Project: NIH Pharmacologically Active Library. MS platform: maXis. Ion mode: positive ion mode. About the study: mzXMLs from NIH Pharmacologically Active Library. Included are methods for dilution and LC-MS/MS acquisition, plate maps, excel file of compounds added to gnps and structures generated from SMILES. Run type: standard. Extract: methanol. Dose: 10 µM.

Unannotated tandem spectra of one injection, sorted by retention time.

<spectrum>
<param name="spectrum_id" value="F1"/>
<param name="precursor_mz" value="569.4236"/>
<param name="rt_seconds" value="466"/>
<x>126.0538 157.1003 158.9665 159.1146 197.1347 219.1700 249.1293 255.1754 282.8259 284.2637 306.0246 308.2081 458.3030 472.3077 513.2796 528.3917 567.3664 567.4975</x>
<abundance>39 46 47 42 40 71 35 35 38 40 35 46 39 34 40 50 100 38</abundance>
</spectrum>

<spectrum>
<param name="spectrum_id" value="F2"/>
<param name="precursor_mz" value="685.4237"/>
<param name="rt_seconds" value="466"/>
<x>497.2623 553.3261 609.4041 683.0350 683.4297</x>
<abundance>100 67 71 78 69</abundance>
</spectrum>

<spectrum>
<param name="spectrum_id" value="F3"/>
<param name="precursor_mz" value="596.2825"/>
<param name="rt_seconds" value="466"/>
<x>141.0189 220.1369 293.8570 309.2188 310.1294 311.3223 357.7802 481.2780 491.2188 497.2792 498.2699 498.3174 511.2884 512.9595 518.2337 530.2142 537.3879 577.0261</x>
<abundance>29 26 27 25 23 25 23 24 23 100 65 35 24 25 29 25 31 24</abundance>
</spectrum>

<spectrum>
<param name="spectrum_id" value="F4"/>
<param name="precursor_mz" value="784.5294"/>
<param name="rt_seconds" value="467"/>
<x>63.0773 81.0595 106.9167 115.0703 117.0875 122.0956 123.0934 124.0873 175.1379 439.2003 495.2592 503.2820 551.3131 576.4142 607.3781 608.4046 663.4536 687.4713</x>
<abundance>5 4 4 5 4 100 15 29 4 6 12 5 8 4 5 9 6 4</abundance>
</spectrum>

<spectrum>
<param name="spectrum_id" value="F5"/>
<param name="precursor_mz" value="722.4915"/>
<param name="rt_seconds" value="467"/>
<x>383.1410 439.2056 440.2101 495.2638 496.2719 497.2600 551.3223 607.3876 608.3893 663.4463 685.4323 686.4341 703.4485</x>
<abundance>3 8 3 11 4 2 5 4 5 4 100 16 3</abundance>
</spectrum>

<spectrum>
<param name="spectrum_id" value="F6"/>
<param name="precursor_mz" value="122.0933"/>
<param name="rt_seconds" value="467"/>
<x>84.9086 106.0622 107.0715 114.9828 122.0898</x>
<abundance>11 23 100 24 20</abundance>
</spectrum>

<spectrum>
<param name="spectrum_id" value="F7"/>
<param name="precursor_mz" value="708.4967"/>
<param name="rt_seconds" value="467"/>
<x>184.8841 282.0533 295.1584 374.2328 383.1463 439.1927 440.2111 441.2001 495.2583 496.2625 551.3223 594.1093 607.3804 608.3959 663.4503 705.4739 705.5135 706.4706</x>
<abundance>23 24 23 25 36 35 23 25 100 49 52 25 81 45 36 24 34 29</abundance>
</spectrum>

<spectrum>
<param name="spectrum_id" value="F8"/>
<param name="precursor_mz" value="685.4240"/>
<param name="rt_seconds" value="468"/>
<x>441.2102 496.2649 683.4207 685.4340</x>
<abundance>1 1 1 100</abundance>
</spectrum>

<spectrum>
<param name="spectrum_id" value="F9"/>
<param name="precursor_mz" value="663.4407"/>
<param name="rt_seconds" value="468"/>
<x>251.0449 307.1095 327.0774 328.0792 383.1412 384.1445 439.2009 440.2053 441.2098 495.2646 496.2671 497.2713 551.3244 552.3266 553.3317 607.3904 608.3923 663.4413</x>
<abundance>6 6 16 5 50 18 72 18 5 100 38 7 44 15 5 13 7 5</abundance>
</spectrum>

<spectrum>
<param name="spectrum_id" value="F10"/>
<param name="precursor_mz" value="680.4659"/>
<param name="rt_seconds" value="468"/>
<x>147.1130 307.1106 327.0748 383.1352 439.2008 440.2014 495.2659 496.2682 497.2664 551.3281 552.3289 607.3890 608.3948 609.4076 663.4507 664.4443 677.4600 678.0833</x>
<abundance>8 8 21 37 56 22 100 31 9 52 23 52 27 10 20 16 7 7</abundance>
</spectrum>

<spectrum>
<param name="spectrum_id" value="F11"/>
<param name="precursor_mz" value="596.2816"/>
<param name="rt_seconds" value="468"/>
<x>171.0582 173.1209 184.8897 216.1919 281.8163 283.2649 297.1728 323.2057 353.1312 423.3124 461.2483 487.6570 497.2654 508.8077 524.7703 593.4358 593.8674 594.0760</x>
<abundance>58 49 42 47 41 100 40 54 54 77 42 40 43 46 42 45 42 43</abundance>
</spectrum>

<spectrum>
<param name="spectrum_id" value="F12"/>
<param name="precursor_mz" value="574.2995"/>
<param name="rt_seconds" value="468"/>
<x>93.0705 116.0141 133.0835 147.1129 151.1478 167.0857 291.0730 294.9228 324.2379 363.1541 397.1722 409.1412 418.1887 430.3357 445.2043 457.2814 537.3039 574.2999</x>
<abundance>34 51 26 53 26 27 30 26 30 26 29 50 36 34 42 31 100 31</abundance>
</spectrum>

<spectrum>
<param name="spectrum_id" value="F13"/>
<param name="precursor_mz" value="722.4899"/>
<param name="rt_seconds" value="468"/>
<x>383.1475 384.1413 390.3593 439.2014 440.2132 495.2639 496.2658 551.3259 551.3898 552.3311 607.3907 608.3962 663.4523 685.4329 685.5400 686.4402 686.8228 722.4921</x>
<abundance>12 3 3 9 3 15 6 14 3 9 17 5 6 100 3 23 3 3</abundance>
</spectrum>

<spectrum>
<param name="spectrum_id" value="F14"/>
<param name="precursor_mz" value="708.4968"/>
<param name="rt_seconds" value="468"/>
<x>287.8256 308.1350 383.1377 439.2046 488.6553 495.2622 524.4285 551.3254 568.3672 585.3710 607.3005 607.3774 608.3961 609.3870 648.4203 682.9213 705.5265 706.4791</x>
<abundance>44 35 100 84 38 94 37 71 36 36 36 60 63 32 31 32 46 66</abundance>
</spectrum>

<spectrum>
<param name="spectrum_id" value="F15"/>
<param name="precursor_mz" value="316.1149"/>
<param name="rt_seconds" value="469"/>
<x>88.0683 93.0685 107.0506 119.0845 124.0906 147.0792 154.0197 156.0147 163.1097 168.0796 195.1140 197.0836 217.0505 260.0555 262.0589 266.0321 286.0689 300.0911</x>
<abundance>15 18 35 26 15 21 53 15 25 28 14 24 15 100 25 14 21 30</abundance>
</spectrum>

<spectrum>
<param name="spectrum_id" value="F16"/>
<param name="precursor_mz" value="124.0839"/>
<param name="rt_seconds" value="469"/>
<x>103.9555 106.0641 107.0732 122.0965</x>
<abundance>34 100 77 89</abundance>
</spectrum>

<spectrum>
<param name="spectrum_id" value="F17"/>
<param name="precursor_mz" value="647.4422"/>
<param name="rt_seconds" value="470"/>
<x>139.8846 147.1195 189.1248 228.1436 235.0465 251.1221 274.1342 289.8280 320.1784 347.1736 367.1514 385.2285 403.2363 441.2930 584.3696 586.4163 642.0851 645.3373</x>
<abundance>31 29 33 44 31 29 30 33 30 100 45 29 35 41 30 28 29 33</abundance>
</spectrum>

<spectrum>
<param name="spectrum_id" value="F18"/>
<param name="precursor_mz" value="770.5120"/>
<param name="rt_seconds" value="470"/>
<x>108.0814 109.0763 110.0700 111.0914 180.0057 196.9784 214.2589 229.0224 282.8797 284.8112 417.0172 439.2920 495.2506 607.3691 691.4398 710.3264 733.4061 766.9967</x>
<abundance>100 42 25 20 29 22 21 22 19 20 28 19 32 19 22 22 21 25</abundance>
</spectrum>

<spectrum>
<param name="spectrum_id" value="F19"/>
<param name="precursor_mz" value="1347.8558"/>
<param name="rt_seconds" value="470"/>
<x>366.0081 390.0761 391.8943 439.1835 457.4090 464.5541 533.9886 551.3149 663.4413 672.7232 685.1335 685.4351 686.2542 686.4402 687.4416 688.4904 898.3083 983.5856</x>
<abundance>7 7 6 6 7 7 6 7 8 12 9 100 9 62 19 7 7 7</abundance>
</spectrum>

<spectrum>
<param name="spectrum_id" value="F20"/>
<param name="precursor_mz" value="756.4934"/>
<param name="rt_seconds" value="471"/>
<x>94.0633 115.0747 137.0178 252.7174 276.1216 382.0625 424.2588 472.9831 608.3701 649.4139 685.4222 686.4409 692.8867 692.9862 698.3672 711.3751 712.3593 713.3865</x>
<abundance>100 27 33 34 28 31 30 36 27 31 44 41 31 36 28 44 57 28</abundance>
</spectrum>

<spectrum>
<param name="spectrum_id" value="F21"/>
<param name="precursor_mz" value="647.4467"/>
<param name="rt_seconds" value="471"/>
<x>115.0598 147.1138 148.1190 158.0845 161.1372 173.1366 184.8924 224.1121 226.9440 233.1219 235.0618 259.1269 320.1428 324.1761 361.2108 586.0934 644.8671 645.4513</x>
<abundance>44 100 46 47 47 49 48 51 56 50 45 43 45 60 44 44 52 45</abundance>
</spectrum>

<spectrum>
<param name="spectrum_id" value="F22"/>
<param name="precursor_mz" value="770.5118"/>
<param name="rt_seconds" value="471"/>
<x>103.0766 108.0794 109.0766 109.1074 117.0872 417.0103 438.2913 438.8040 439.2024 439.2919 495.2669 551.3193 551.6981 600.3797 607.3949 685.4319 686.3926 722.1570</x>
<abundance>13 100 48 11 11 12 10 12 14 14 17 18 10 11 12 42 14 11</abundance>
</spectrum>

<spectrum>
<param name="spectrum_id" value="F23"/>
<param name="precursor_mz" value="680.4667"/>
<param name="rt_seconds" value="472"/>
<x>251.0475 307.1053 327.0775 383.1373 384.1419 439.2037 440.2055 495.2648 496.2662 497.2697 551.3284 552.3286 553.3382 607.3874 608.3920 609.4061 663.4514 664.4494</x>
<abundance>9 6 12 41 10 53 22 100 32 5 75 37 5 44 21 8 16 9</abundance>
</spectrum>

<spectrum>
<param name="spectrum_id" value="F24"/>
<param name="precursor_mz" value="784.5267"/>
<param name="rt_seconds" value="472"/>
<x>93.0590 107.0705 122.0963 123.0943 124.0876 363.1770 383.1468 439.2013 440.2071 495.2617 496.2687 497.2752 551.3215 552.3253 607.3920 608.3898 608.3963 685.4332</x>
<abundance>2 3 100 12 10 3 3 4 4 13 5 3 8 3 7 3 4 3</abundance>
</spectrum>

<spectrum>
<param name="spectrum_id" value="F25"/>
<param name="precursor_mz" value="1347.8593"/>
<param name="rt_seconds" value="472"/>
<x>685.4333 686.4379 687.4379</x>
<abundance>100 43 12</abundance>
</spectrum>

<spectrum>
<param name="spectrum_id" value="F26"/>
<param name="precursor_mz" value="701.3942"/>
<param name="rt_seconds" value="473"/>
<x>174.1255 188.1463 297.2587 311.2912 341.0433 449.2306 619.3923 641.4603 645.3731 646.3240 646.3915 663.3301 685.3966 685.4423 691.2379 697.4896 699.4654 699.5464</x>
<abundance>47 47 48 44 56 51 44 63 70 44 44 47 51 57 51 48 100 44</abundance>
</spectrum>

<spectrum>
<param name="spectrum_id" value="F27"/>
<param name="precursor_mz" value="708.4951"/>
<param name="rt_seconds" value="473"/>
<x>251.8103 383.1414 439.2048 440.3149 495.2625 551.3214 552.3160 607.3790 607.3886 609.3896 663.4479 664.4554 665.4592 687.4633 690.9867 705.4966 705.5146 706.1313</x>
<abundance>12 34 56 13 100 37 22 17 22 15 22 16 17 17 15 14 14 14</abundance>
</spectrum>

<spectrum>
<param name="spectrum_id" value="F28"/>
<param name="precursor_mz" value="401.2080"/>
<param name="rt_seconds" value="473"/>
<x>117.0712 133.1019 191.1442 224.0186 232.0051 234.0316 246.0948 263.9230 266.0301 271.1123 285.9883 304.9709 324.6520 326.1323 327.1503 344.6595 352.6778 353.6703</x>
<abundance>100 53 56 57 58 52 53 58 58 56 57 52 52 52 52 65 61 81</abundance>
</spectrum>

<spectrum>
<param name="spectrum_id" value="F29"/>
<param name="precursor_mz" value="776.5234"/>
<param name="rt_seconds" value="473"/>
<x>110.0555 113.0695 113.1061 119.0848 383.1382 391.9931 439.1958 449.3065 495.2666 496.2761 551.3266 607.3864 608.3976 609.3774 647.0630 663.4429 773.0063 774.9776</x>
<abundance>17 19 16 18 37 16 29 16 100 52 46 43 33 21 21 26 16 16</abundance>
</spectrum>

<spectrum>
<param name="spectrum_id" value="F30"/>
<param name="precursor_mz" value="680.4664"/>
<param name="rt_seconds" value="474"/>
<x>251.0448 327.0774 328.0787 383.1394 384.1439 439.2019 440.2045 495.2646 496.2679 497.2740 551.3271 552.3325 553.3307 607.3879 608.3922 609.3973 663.4509 664.4482</x>
<abundance>4 11 8 37 6 61 22 100 30 6 69 26 7 40 17 5 9 7</abundance>
</spectrum>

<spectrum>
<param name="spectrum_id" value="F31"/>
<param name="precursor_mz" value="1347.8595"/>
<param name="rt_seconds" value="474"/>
<x>685.4348 686.4377 687.4395 688.4418</x>
<abundance>100 44 11 2</abundance>
</spectrum>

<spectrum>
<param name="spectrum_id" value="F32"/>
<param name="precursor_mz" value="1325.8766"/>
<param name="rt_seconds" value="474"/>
<x>383.1405 439.2032 440.2068 495.2652 496.2677 497.2699 549.6479 551.3268 552.3270 553.3256 607.3904 608.3940 609.3914 609.4018 610.4016 663.4529 664.4559 665.4559</x>
<abundance>5 15 3 64 27 5 3 72 32 6 77 38 9 9 3 100 48 13</abundance>
</spectrum>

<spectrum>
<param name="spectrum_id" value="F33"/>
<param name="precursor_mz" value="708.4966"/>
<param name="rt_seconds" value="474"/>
<x>383.1428 384.1414 439.2009 440.2051 441.2099 495.2655 496.2629 497.2786 551.3292 552.3308 553.3345 586.4225 607.3895 608.3919 663.4471 669.4513 705.3917 706.3939</x>
<abundance>33 18 81 52 20 100 24 17 57 35 14 17 52 48 21 15 37 32</abundance>
</spectrum>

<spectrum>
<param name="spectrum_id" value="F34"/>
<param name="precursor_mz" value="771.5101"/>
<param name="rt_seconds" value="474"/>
<x>50.9552 58.9700 85.0959 99.1083 108.0809 109.0759 110.0901 180.9997 190.0786 196.0716 210.9910 439.1978 495.2666 551.3265 607.3930 608.3960 609.3674 663.4477</x>
<abundance>8 7 6 8 100 43 6 6 6 6 6 14 11 13 13 10 6 7</abundance>
</spectrum>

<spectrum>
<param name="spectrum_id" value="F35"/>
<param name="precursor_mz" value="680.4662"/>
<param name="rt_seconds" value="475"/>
<x>251.0497 327.0790 383.1407 384.1428 439.2026 440.2065 441.2095 495.2640 496.2677 497.2668 551.3245 552.3301 607.3900 608.3896 609.3947 663.4518 664.4537 680.4634</x>
<abundance>5 10 38 9 61 17 5 100 40 9 65 31 43 16 4 11 6 4</abundance>
</spectrum>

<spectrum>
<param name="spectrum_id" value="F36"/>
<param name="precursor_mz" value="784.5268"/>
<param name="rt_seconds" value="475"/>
<x>106.0661 107.0711 122.0964 123.0936 124.0869 125.0896 383.1359 439.2036 440.2110 441.2258 495.2649 496.2650 497.2774 551.3262 552.3273 607.3816 608.3915 663.4500</x>
<abundance>2 5 100 15 19 2 3 8 4 2 12 6 2 9 5 8 4 7</abundance>
</spectrum>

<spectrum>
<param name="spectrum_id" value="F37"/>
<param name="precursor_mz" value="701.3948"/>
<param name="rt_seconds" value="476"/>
<x>152.1061 167.0600 174.8774 329.2469 383.1221 388.9057 485.3304 494.2105 495.2641 513.2848 603.4208 607.3877 644.3519 682.4327 685.4443 697.4474 698.6096 699.4615</x>
<abundance>49 65 61 48 51 57 51 52 51 52 49 54 53 89 51 63 52 100</abundance>
</spectrum>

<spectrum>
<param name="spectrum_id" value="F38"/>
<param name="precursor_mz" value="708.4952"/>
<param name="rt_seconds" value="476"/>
<x>184.9872 363.1825 383.1381 384.1572 439.2034 467.3126 495.2609 496.2675 497.2573 551.3258 552.3383 569.3874 607.3877 608.3928 663.4429 705.3805 706.3849 706.5080</x>
<abundance>18 26 24 28 85 20 100 52 21 79 39 19 81 30 62 35 27 18</abundance>
</spectrum>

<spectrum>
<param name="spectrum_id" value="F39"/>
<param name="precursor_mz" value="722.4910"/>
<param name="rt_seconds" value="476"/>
<x>383.1396 439.2007 440.2046 495.2651 496.2680 551.3265 552.3331 607.3892 608.3907 663.4492 685.4346 686.4358</x>
<abundance>3 7 2 10 4 9 3 7 4 3 100 23</abundance>
</spectrum>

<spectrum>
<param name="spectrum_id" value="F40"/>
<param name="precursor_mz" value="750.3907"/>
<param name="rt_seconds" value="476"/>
<x>315.0598 333.0686 487.1812 523.2182 648.4250 654.3214 685.4291 686.4357 691.3834 693.3535 694.3518 695.3405 696.3492 709.3774 710.3846 711.3807 712.3827 713.4007</x>
<abundance>4 6 5 6 7 6 25 16 6 22 8 10 7 100 48 38 18 6</abundance>
</spectrum>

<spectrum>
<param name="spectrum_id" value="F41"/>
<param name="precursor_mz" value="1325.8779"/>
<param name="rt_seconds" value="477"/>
<x>363.1809 439.2016 440.2076 495.2642 496.2697 497.2681 551.3278 552.3320 553.3307 554.3478 607.3896 608.3886 609.3994 663.4489 663.6172 664.4542 665.4566 666.4567</x>
<abundance>2 10 4 49 15 6 54 19 7 3 69 25 10 100 2 30 12 2</abundance>
</spectrum>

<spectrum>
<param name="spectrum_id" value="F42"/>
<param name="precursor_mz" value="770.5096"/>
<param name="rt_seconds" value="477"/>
<x>103.8703 107.8512 108.0807 109.0779 110.0769 237.1968 383.1222 391.2212 438.2959 439.2152 495.2599 496.2917 551.3222 607.3943 663.4540 685.4354 686.4423 726.3654</x>
<abundance>9 8 100 33 12 9 8 8 10 12 14 9 10 14 11 25 21 10</abundance>
</spectrum>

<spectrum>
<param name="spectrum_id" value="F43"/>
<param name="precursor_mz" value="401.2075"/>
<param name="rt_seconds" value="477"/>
<x>135.0864 191.1432 194.0215 212.1259 235.0925 262.0479 264.0382 274.7708 278.0813 280.0816 297.1421 311.0279 318.1270 319.0685 341.2897 343.0127 352.6603 352.6884</x>
<abundance>46 100 47 47 68 43 53 48 95 45 47 46 53 43 48 43 45 48</abundance>
</spectrum>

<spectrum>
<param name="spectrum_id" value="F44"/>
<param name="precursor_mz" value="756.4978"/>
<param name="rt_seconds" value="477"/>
<x>94.0653 95.0676 203.1721 332.1446 489.1705 647.4733 682.1937 685.4373 686.4318 687.4329 687.4399 688.4537 692.9260 695.3657 711.3829 712.3880 713.3815 713.4496</x>
<abundance>62 26 14 23 27 23 14 100 88 35 37 14 28 15 31 37 23 14</abundance>
</spectrum>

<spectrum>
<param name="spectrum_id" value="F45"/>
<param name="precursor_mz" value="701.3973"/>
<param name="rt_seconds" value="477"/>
<x>107.9670 116.0827 256.8350 368.6750 383.1378 511.3208 551.3013 570.3623 604.4300 682.4272 685.4349 690.2179 693.4427 698.9676 699.4346 699.4742 699.5571 701.4077</x>
<abundance>73 85 58 70 62 60 67 62 62 64 77 75 67 92 59 100 79 75</abundance>
</spectrum>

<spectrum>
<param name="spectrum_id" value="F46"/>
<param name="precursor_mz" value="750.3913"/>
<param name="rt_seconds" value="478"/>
<x>315.0540 439.1960 487.1760 571.2430 631.4222 648.1205 653.3203 685.4345 686.4368 693.3473 694.3506 695.3431 709.3770 710.3799 711.3764 712.3735 713.3865 716.3326</x>
<abundance>4 6 4 4 5 4 7 46 23 28 7 14 100 47 36 21 4 4</abundance>
</spectrum>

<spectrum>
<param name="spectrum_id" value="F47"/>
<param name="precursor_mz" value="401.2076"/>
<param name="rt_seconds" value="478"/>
<x>72.0122 73.0207 105.0696 147.1297 169.1034 191.1458 209.0408 212.0298 222.0240 230.1440 264.0385 272.1175 278.0805 280.0857 347.1531 353.1703 353.6845 374.1557</x>
<abundance>40 52 42 48 44 100 42 41 62 46 59 48 63 65 45 47 43 41</abundance>
</spectrum>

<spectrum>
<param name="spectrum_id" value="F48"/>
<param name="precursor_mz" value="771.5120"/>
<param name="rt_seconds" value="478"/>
<x>108.0805 109.0770 164.9901 167.0186 383.1404 435.9692 439.2028 439.2143 443.2719 495.2540 551.3260 607.3828 612.2609 663.4611 685.4138 685.4276 686.4420 745.1487</x>
<abundance>100 25 6 6 8 7 8 8 6 9 18 13 6 12 25 12 21 10</abundance>
</spectrum>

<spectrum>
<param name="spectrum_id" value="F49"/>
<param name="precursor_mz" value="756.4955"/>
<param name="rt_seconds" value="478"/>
<x>69.0668 94.0651 348.1366 439.2039 530.6679 591.3278 607.3895 647.4196 648.4175 685.4317 686.4374 691.4279 696.3381 696.3794 697.3254 712.3800 713.3799 753.4940</x>
<abundance>17 56 17 22 15 25 16 22 39 93 100 15 22 17 22 66 27 24</abundance>
</spectrum>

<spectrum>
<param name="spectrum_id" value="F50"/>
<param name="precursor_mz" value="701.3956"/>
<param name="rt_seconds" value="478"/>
<x>131.0795 177.1216 225.8912 258.1855 325.1620 328.3064 355.0671 373.2399 412.9944 435.2917 495.2589 589.3160 617.3768 645.3687 685.4562 698.4033 699.4465 699.5209</x>
<abundance>70 67 76 67 65 71 84 79 60 65 70 59 71 60 60 57 100 63</abundance>
</spectrum>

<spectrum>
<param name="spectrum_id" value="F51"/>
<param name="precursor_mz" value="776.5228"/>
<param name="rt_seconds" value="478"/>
<x>109.0865 112.0985 114.0890 214.1392 383.1461 439.2005 455.2953 495.2628 496.2634 551.3327 552.3350 607.3874 608.3938 609.4226 663.4409 728.9705 737.3701 773.9017</x>
<abundance>53 30 70 31 43 100 29 84 33 95 43 59 35 30 65 29 28 27</abundance>
</spectrum>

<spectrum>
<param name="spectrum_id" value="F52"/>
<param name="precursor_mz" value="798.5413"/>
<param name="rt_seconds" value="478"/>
<x>63.0251 118.0637 121.0408 123.0817 133.0796 134.0940 136.1115 137.1090 138.0932 233.1795 505.3022 551.3152 552.3317 607.3915 685.4280 686.4369 712.4756 795.5408</x>
<abundance>14 13 12 14 14 22 100 87 23 13 12 15 15 14 19 13 13 23</abundance>
</spectrum>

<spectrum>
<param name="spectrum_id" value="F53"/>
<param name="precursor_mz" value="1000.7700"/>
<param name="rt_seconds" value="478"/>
<x>256.2643 319.2243 338.3411 339.2880 339.3446 341.2643 349.3818 398.1402 439.2038 495.2660 496.2614 551.3234 552.3391 607.3883 608.2967 608.3785 663.4515 664.4559</x>
<abundance>41 14 95 14 33 27 14 14 41 70 16 38 26 100 13 29 44 16</abundance>
</spectrum>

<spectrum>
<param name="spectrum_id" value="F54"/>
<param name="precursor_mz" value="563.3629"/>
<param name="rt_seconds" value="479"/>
<x>95.0859 123.1477 217.0822 279.1725 282.2805 291.0251 294.2870 310.3116 311.1572 373.2899 389.2624 415.7090 491.3246 503.3310 554.1688 560.3746 560.4180 561.4017</x>
<abundance>43 40 42 34 40 33 39 43 33 44 33 33 37 79 42 47 35 100</abundance>
</spectrum>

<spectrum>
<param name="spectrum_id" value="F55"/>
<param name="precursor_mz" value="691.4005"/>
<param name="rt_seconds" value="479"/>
<x>251.0682 298.2232 315.2043 438.2534 455.1934 461.2712 488.9143 495.2530 554.3890 583.3879 591.3519 607.6677 621.4119 665.0012 676.2116 687.4406 688.4432 689.4550</x>
<abundance>8 7 6 8 7 8 7 14 8 7 8 8 8 7 7 55 100 28</abundance>
</spectrum>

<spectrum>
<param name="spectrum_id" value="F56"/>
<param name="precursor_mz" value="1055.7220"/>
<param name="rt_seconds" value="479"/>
<x>149.0206 391.2906 393.2955 394.3001 685.4332 686.4371 687.4456 688.4427</x>
<abundance>3 2 47 15 100 39 8 4</abundance>
</spectrum>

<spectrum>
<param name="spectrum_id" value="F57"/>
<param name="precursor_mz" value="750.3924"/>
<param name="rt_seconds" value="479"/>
<x>147.1168 358.9934 387.2076 431.1160 535.2915 632.4184 647.4148 653.3175 685.4338 686.4341 687.4201 693.3448 694.3450 695.3373 709.3763 710.3757 711.3737 712.3799</x>
<abundance>6 6 5 7 8 8 6 10 32 21 6 16 16 7 100 63 59 24</abundance>
</spectrum>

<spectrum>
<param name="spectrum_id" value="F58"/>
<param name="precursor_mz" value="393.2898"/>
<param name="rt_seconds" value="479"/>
<x>46.0279 82.8687 91.0594 92.9820 98.0884 106.0725 110.0950 149.0224 196.9726 281.1881 287.0322 288.0312 305.0365 322.1685 329.0967 336.2191 381.0867 390.2369</x>
<abundance>10 9 9 9 12 9 9 100 12 16 9 9 14 9 10 9 12 9</abundance>
</spectrum>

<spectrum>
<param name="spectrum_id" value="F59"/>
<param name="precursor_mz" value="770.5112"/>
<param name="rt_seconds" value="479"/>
<x>107.8469 108.0795 109.0802 383.1349 439.1937 472.7923 495.2651 551.1368 551.3207 607.3904 623.0922 664.4449 685.4237 686.4276 686.4933 726.3434 726.3934 727.3741</x>
<abundance>11 100 17 12 13 11 21 11 15 13 12 11 18 15 11 13 16 16</abundance>
</spectrum>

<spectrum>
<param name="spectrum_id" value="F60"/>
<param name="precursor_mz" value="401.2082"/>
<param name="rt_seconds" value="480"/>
<x>133.0787 191.1405 192.1514 208.0363 223.1118 234.0197 253.0833 262.0516 264.0241 265.9669 271.0613 271.1116 278.0816 282.1468 326.6640 341.8188 352.6753 353.1714</x>
<abundance>54 98 54 81 49 53 79 69 69 52 52 73 57 56 50 61 100 54</abundance>
</spectrum>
